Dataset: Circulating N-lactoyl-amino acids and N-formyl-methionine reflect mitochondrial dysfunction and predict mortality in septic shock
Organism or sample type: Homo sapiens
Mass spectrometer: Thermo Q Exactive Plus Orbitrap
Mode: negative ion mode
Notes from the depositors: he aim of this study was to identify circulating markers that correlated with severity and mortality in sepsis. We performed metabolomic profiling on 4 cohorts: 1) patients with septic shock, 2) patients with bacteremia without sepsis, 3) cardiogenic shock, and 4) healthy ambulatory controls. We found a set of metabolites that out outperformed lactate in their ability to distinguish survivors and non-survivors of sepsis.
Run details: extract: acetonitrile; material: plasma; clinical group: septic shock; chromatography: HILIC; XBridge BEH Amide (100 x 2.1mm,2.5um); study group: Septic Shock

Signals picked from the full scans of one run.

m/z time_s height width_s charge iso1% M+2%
147.030 380 1.1e6 7 - - -
166.014 380 9.3e5 5 - - -
671.077 380 8.7e5 5 1 53 -
693.059 380 6.7e5 5 1 51 45
122.025 380 5.7e5 5 - - -
146.046 380 3.9e5 5 - - -
395.056 380 3.8e5 5 - - -
261.073 380 3.0e5 5 - - -
117.017 380 2.6e5 7 - - -
431.022 380 2.5e5 6 - - -
733.051 380 2.0e5 5 - - -
293.176 380 1.9e5 6 - - -
178.072 380 1.8e5 6 - - -
78.265 380 1.8e5 3 - - -
190.036 380 1.8e5 5 - - -
247.093 380 1.7e5 3 - - -
201.025 380 1.5e5 7 - - -
112.040 380 1.2e5 5 - - -
140.990 380 1.1e5 6 - - -
228.024 380 1.0e5 5 - - -
145.050 380 8.7e4 5 - - -
102.056 380 8.3e4 3 - - -
115.004 382 6.1e5 7 - - -
135.027 382 2.4e5 7 - - -
229.093 382 2.0e5 12 - - -
203.067 382 1.2e5 9 - - -
562.995 382 7.2e4 5 - - -
130.051 382 6.0e4 6 - - -
101.061 383 1.0e6 46 - - -
100.986 383 8.9e5 8 - - -
141.073 383 4.4e5 7 - - -
389.126 383 1.3e5 10 - - -
126.905 383 1.2e5 14 - - -
149.045 383 7.9e4 13 - - -
130.023 383 5.0e4 10 - - -
204.970 384 7.5e5 17 - - -
286.974 384 4.9e5 15 - - -
164.978 384 2.4e5 17 - - -
396.114 384 2.0e5 5 - - -
80.012 384 1.4e5 14 - - -
111.020 384 8.6e4 22 - - -
181.001 384 4.8e4 7 - - -
278.986 384 4.6e4 6 - - -
138.999 384 4.3e4 8 - - -
134.036 384 4.2e4 10 - - -
112.937 385 8.3e5 5 - - -
352.945 385 2.3e5 10 - - -
270.942 385 2.1e5 11 - - -
144.975 385 1.4e5 12 - - -
182.988 385 1.3e5 11 - - -
90.010 385 7.0e4 22 - - -
622.916 385 6.2e4 7 - - -
646.877 385 4.5e4 6 - - -
100.986 386 8.6e5 7 - - -
233.078 386 3.1e5 10 - - -
215.067 386 2.3e5 8 - - -
255.060 386 1.2e5 6 - - -
435.152 386 1.1e5 11 - - -
474.941 386 1.1e5 7 - - -
255.047 386 9.3e4 7 - - -
310.935 386 8.6e4 8 - - -
540.913 386 7.5e4 7 - - -
556.944 386 7.2e4 7 - - -
166.044 386 4.3e4 7 - - -
614.986 386 4.2e4 7 - - -
92.035 388 8.4e5 13 - - -
353.149 388 6.3e5 14 - - -
94.981 388 5.5e5 6 - - -
185.076 388 4.5e5 12 - - -
105.038 388 2.6e5 17 - - -
508.218 388 1.8e5 10 - - -
434.948 388 1.8e5 10 - - -
118.041 388 1.7e5 15 - - -
188.939 388 1.2e5 10 - - -
171.041 388 1.0e5 7 - - -
392.938 388 9.5e4 7 - - -
352.146 388 8.9e4 14 - - -
335.139 388 8.1e4 7 - - -
99.009 388 7.2e4 20 - - -
458.910 388 7.1e4 7 - - -
325.114 388 6.2e4 5 - - -
149.055 388 5.6e4 13 - - -
220.944 388 4.3e4 8 - - -
172.958 389 7.9e5 10 - - -
416.145 389 1.7e5 10 - - -
196.994 389 9.6e4 7 - - -
141.037 389 7.5e4 6 - - -
232.979 389 6.8e4 7 - - -
228.932 389 4.9e4 7 - - -
145.014 390 1.1e5 14 - - -
318.020 390 9.9e4 5 - - -
157.123 390 8.5e4 22 - - -
365.988 390 7.8e4 5 - - -
129.067 390 6.8e4 15 - - -
285.989 390 6.5e4 13 - - -
343.995 391 9.3e5 5 - - -
274.105 391 6.2e5 5 - - -
344.006 391 5.1e5 6 - - -
129.056 391 7.4e4 20 - - -
411.020 392 4.9e5 6 1 23 -
